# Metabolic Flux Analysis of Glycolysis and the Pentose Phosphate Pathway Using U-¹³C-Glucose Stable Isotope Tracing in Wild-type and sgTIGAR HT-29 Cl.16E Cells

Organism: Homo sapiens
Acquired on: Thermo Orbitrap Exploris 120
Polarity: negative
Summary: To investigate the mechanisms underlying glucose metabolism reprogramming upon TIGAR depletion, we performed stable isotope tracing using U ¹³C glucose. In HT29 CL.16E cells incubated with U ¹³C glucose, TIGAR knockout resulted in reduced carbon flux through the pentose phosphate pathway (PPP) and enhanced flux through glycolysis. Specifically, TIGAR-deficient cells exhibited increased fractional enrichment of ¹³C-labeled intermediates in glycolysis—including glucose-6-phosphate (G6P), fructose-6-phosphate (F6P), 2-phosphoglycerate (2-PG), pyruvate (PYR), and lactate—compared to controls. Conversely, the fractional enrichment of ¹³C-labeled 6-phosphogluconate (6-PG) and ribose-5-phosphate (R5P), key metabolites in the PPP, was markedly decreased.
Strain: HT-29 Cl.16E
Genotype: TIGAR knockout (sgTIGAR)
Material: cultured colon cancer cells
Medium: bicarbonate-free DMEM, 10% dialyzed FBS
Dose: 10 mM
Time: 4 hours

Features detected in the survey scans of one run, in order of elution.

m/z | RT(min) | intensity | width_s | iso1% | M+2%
183.1390 | 0.47 | 5.3e5 | 4 | - | -
630.3414 | 0.47 | 4.0e5 | 3 | 35 | -
654.3414 | 0.47 | 2.9e5 | 4 | - | -
182.0095 | 0.47 | 2.3e5 | 3 | - | -
206.9524 | 0.47 | 2.2e5 | 1 | - | -
632.3574 | 0.47 | 2.0e5 | 4 | - | -
641.0906 | 0.47 | 1.7e5 | 164 | - | -
251.1290 | 0.47 | 1.7e5 | 2 | - | -
183.0047 | 0.47 | 1.2e6 | 1 | - | -
759.5658 | 0.47 | 7.5e5 | 5 | 48 | -
606.3414 | 0.47 | 3.1e5 | 5 | 42 | -
583.3449 | 0.47 | 2.8e5 | 4 | - | -
251.1653 | 0.47 | 2.2e5 | 2 | - | -
594.3412 | 0.47 | 1.8e5 | 5 | - | -
93.0094 | 0.48 | 1.3e6 | 1 | - | -
273.1272 | 0.48 | 9.9e5 | 6 | - | -
253.1234 | 0.48 | 2.3e5 | 2 | - | -
591.3415 | 0.48 | 2.0e5 | 4 | - | -
563.3103 | 0.48 | 1.8e5 | 3 | - | -
118.9926 | 0.48 | 1.8e6 | 1 | - | -
162.9824 | 0.48 | 6.3e5 | 1 | - | -
135.0451 | 0.49 | 4.2e5 | 1 | - | -
227.1653 | 0.49 | 2.5e5 | 4 | - | -
255.1239 | 0.49 | 1.9e5 | 4 | - | -
325.2021 | 0.49 | 1.9e5 | 2 | - | -
236.1054 | 0.49 | 1.8e6 | 2 | 15 | -
221.1547 | 0.49 | 1.1e6 | 2 | 19 | -
761.5818 | 0.49 | 1.1e6 | 6 | 44 | -
582.3418 | 0.49 | 1.0e6 | 5 | - | -
581.3291 | 0.49 | 6.8e5 | 5 | - | -
169.1234 | 0.49 | 4.9e5 | 2 | - | -
273.6289 | 0.49 | 3.4e5 | 5 | - | -
378.1534 | 0.49 | 2.5e5 | 2 | - | -
243.1966 | 0.49 | 2.2e5 | 5 | - | -
220.1468 | 0.49 | 2.1e5 | 2 | - | -
734.5535 | 0.49 | 2.0e5 | 5 | - | -
375.1789 | 0.49 | 1.9e5 | 2 | - | -
309.1705 | 0.49 | 3.7e5 | 4 | - | -
628.3256 | 0.49 | 2.5e5 | 5 | - | -
98.9491 | 0.49 | 1.9e5 | 1 | - | -
239.1263 | 0.50 | 1.2e6 | 2 | 12 | -
258.0078 | 0.50 | 2.3e5 | 2 | - | -
284.2232 | 0.50 | 1.8e5 | 2 | - | -
141.0170 | 0.50 | 1.6e6 | 7 | - | -
733.5503 | 0.50 | 3.9e5 | 6 | - | -
225.0076 | 0.50 | 3.8e5 | 2 | - | -
414.2133 | 0.51 | 6.0e5 | 3 | 28 | -
237.1860 | 0.51 | 4.0e5 | 2 | - | -
534.3202 | 0.51 | 3.0e5 | 5 | - | -
558.3030 | 0.51 | 1.8e5 | 3 | - | -
213.1496 | 0.51 | 5.2e5 | 2 | - | -
281.1759 | 0.51 | 2.5e5 | 2 | - | -
315.2541 | 0.51 | 2.5e5 | 5 | - | -
613.2508 | 0.51 | 1.9e5 | 4 | - | -
554.2894 | 0.52 | 1.7e6 | 5 | 27 | -
554.3093 | 0.52 | 4.9e5 | 5 | 30 | -
145.0407 | 0.52 | 3.8e5 | 1 | - | -
555.2823 | 0.52 | 3.5e5 | 4 | - | -
610.2762 | 0.52 | 2.3e5 | 3 | - | -
172.0404 | 0.52 | 7.0e5 | 1 | - | -
159.0564 | 0.52 | 4.5e5 | 1 | - | -
229.1809 | 0.52 | 2.2e5 | 2 | - | -
482.2945 | 0.52 | 1.7e5 | 3 | - | -
269.1395 | 0.53 | 1.3e6 | 2 | 16 | -
72.9931 | 0.53 | 3.4e5 | 2 | - | -
244.1376 | 0.53 | 2.3e5 | 2 | - | -
107.0502 | 0.53 | 1.7e5 | 1 | - | -
289.1657 | 0.53 | 6.4e5 | 2 | 21 | -
203.0020 | 0.53 | 3.6e5 | 1 | - | -
225.1107 | 0.53 | 2.6e5 | 1 | - | -
531.2815 | 0.53 | 1.8e5 | 4 | - | -
634.2765 | 0.53 | 1.8e5 | 3 | - | -
270.2075 | 0.54 | 8.9e5 | 2 | 19 | -
530.2893 | 0.54 | 7.2e5 | 5 | 32 | 18
538.3515 | 0.54 | 5.7e5 | 3 | 28 | -
784.5138 | 0.54 | 3.8e5 | 3 | 47 | -
226.0180 | 0.54 | 3.4e5 | 1 | - | -
557.2997 | 0.54 | 2.5e5 | 5 | - | -
273.1342 | 0.54 | 2.5e5 | 3 | - | -
241.1446 | 0.54 | 2.5e5 | 9 | - | -
285.2071 | 0.54 | 2.5e5 | 4 | - | -
85.0295 | 0.54 | 1.8e5 | 6 | - | -
134.8947 | 0.54 | 1.1e6 | 3 | - | -
125.0972 | 0.54 | 4.7e5 | 1 | - | -
881.5187 | 0.54 | 4.5e5 | 3 | 48 | -
136.8917 | 0.54 | 3.9e5 | 3 | - | -
909.5500 | 0.54 | 3.4e5 | 4 | 70 | -
129.0558 | 0.54 | 3.4e5 | 2 | - | -
153.8686 | 0.54 | 3.2e5 | 3 | - | -
199.1340 | 0.54 | 2.7e5 | 3 | - | -
556.2857 | 0.54 | 2.6e5 | 5 | - | -
810.5298 | 0.54 | 2.1e5 | 6 | - | -
155.8656 | 0.54 | 2.0e5 | 4 | - | -
782.4977 | 0.54 | 2.0e5 | 3 | - | -
855.5027 | 0.54 | 2.0e5 | 2 | 62 | -
774.5277 | 0.54 | 1.8e5 | 2 | - | -
664.3814 | 0.54 | 1.8e5 | 3 | - | -
608.2606 | 0.54 | 1.7e5 | 4 | - | -
861.5504 | 0.54 | 1.0e6 | 2 | 41 | -
602.3466 | 0.54 | 9.6e5 | 2 | 36 | -
